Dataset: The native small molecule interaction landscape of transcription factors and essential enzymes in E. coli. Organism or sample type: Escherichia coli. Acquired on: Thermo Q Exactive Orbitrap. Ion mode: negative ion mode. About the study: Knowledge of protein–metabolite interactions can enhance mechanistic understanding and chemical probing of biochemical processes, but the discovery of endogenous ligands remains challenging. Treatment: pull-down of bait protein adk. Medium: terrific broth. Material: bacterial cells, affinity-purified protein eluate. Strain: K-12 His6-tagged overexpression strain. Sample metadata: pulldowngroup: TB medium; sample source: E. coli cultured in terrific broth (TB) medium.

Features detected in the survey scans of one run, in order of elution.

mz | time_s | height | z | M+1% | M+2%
311.295 | 6 | 1.1e4 | - | - | -
197.909 | 7 | 1.2e4 | - | - | -
313.165 | 10 | 1.1e4 | - | - | -
208.903 | 13 | 1.2e4 | - | - | -
297.047 | 13 | 1.1e4 | - | - | -
164.034 | 14 | 1.1e4 | - | - | -
297.134 | 15 | 1.4e4 | - | - | -
148.039 | 15 | 1.1e4 | - | - | -
194.832 | 17 | 1.2e4 | - | - | -
198.076 | 17 | 9.7e3 | - | - | -
275.880 | 18 | 1.2e4 | - | - | -
137.891 | 19 | 3.1e4 | - | - | -
182.930 | 19 | 1.1e4 | - | - | -
348.866 | 20 | 1.3e4 | - | - | -
201.131 | 22 | 9.9e3 | - | - | -
311.150 | 22 | 8.7e3 | - | - | -
149.079 | 23 | 1.4e4 | - | - | -
270.252 | 23 | 1.2e4 | - | - | -
231.005 | 24 | 1.2e4 | - | - | -
160.909 | 24 | 1.1e4 | - | - | -
453.814 | 24 | 1.0e4 | - | - | -
134.060 | 24 | 9.2e3 | - | - | -
120.080 | 26 | 1.2e4 | - | - | -
405.285 | 26 | 1.2e4 | - | - | -
107.016 | 26 | 1.2e4 | - | - | -
297.170 | 26 | 9.6e3 | - | - | -
274.887 | 27 | 1.7e4 | - | - | -
116.042 | 27 | 1.6e4 | - | - | -
244.985 | 27 | 1.3e4 | - | - | -
135.893 | 28 | 8.9e4 | - | - | -
180.841 | 28 | 2.0e4 | - | - | -
282.947 | 28 | 1.2e4 | - | - | -
286.002 | 28 | 1.2e4 | - | - | -
270.904 | 28 | 1.1e4 | - | - | -
151.987 | 29 | 9.6e3 | - | - | -
221.081 | 31 | 9.7e3 | - | - | -
237.113 | 32 | 1.2e4 | - | - | -
290.893 | 32 | 1.1e4 | - | - | -
221.102 | 32 | 1.1e4 | - | - | -
237.149 | 32 | 9.7e3 | - | - | -
264.160 | 32 | 8.7e3 | - | - | -
123.027 | 33 | 1.2e4 | - | - | -
277.144 | 33 | 1.1e4 | - | - | -
336.815 | 35 | 1.3e4 | - | - | -
130.094 | 35 | 1.0e4 | - | - | -
193.050 | 35 | 9.5e3 | - | - | -
196.082 | 36 | 1.5e4 | - | - | -
198.076 | 37 | 1.2e4 | - | - | -
181.122 | 37 | 1.1e4 | - | - | -
217.071 | 38 | 1.3e4 | - | - | -
197.909 | 38 | 1.2e4 | - | - | -
161.023 | 40 | 1.2e4 | - | - | -
285.207 | 40 | 9.9e3 | - | - | -
161.060 | 40 | 9.8e3 | - | - | -
156.943 | 41 | 1.1e4 | - | - | -
297.959 | 42 | 1.4e4 | - | - | -
129.036 | 42 | 1.1e4 | - | - | -
216.853 | 44 | 8.4e4 | - | - | -
161.912 | 44 | 5.5e4 | - | - | -
217.853 | 44 | 1.9e4 | - | - | -
189.040 | 44 | 1.6e4 | - | - | -
286.002 | 44 | 1.6e4 | - | - | -
194.832 | 44 | 1.4e4 | - | - | -
216.033 | 44 | 1.3e4 | - | - | -
146.992 | 44 | 1.1e4 | - | - | -
254.900 | 44 | 1.0e4 | - | - | -
171.029 | 44 | 9.8e3 | - | - | -
124.990 | 44 | 9.7e3 | - | - | -
202.071 | 45 | 1.4e4 | - | - | -
145.040 | 46 | 1.3e4 | - | - | -
257.175 | 46 | 9.9e3 | - | - | -
191.055 | 47 | 2.0e4 | - | - | -
298.247 | 47 | 1.4e4 | - | - | -
255.087 | 47 | 1.0e4 | - | - | -
281.878 | 50 | 1.5e5 | - | - | -
321.870 | 50 | 1.3e5 | - | - | -
346.851 | 50 | 1.2e5 | - | - | -
306.859 | 50 | 1.0e5 | - | - | -
284.867 | 50 | 6.5e4 | - | - | -
452.816 | 51 | 1.1e5 | - | - | -
134.972 | 51 | 1.1e5 | - | - | -
453.815 | 51 | 7.2e4 | - | - | -
354.860 | 52 | 1.6e5 | - | - | -
160.060 | 56 | 1.5e5 | - | - | -
177.076 | 56 | 1.4e5 | - | - | -
223.082 | 57 | 1.7e5 | - | - | -
126.055 | 57 | 1.6e5 | - | - | -
205.071 | 57 | 1.5e5 | - | - | -
178.906 | 57 | 1.4e5 | - | - | -
165.018 | 57 | 1.3e5 | - | - | -
288.778 | 57 | 1.3e5 | - | - | -
187.060 | 57 | 1.3e5 | - | - | -
235.082 | 57 | 1.1e5 | - | - | -
231.087 | 57 | 1.1e5 | - | - | -
274.839 | 57 | 1.1e5 | - | - | -
189.076 | 57 | 9.1e4 | - | - | -
588.634 | 58 | 1.8e5 | - | - | -
175.060 | 58 | 1.4e5 | - | - | -
136.913 | 58 | 1.3e5 | - | - | -
215.092 | 59 | 1.5e5 | - | - | -
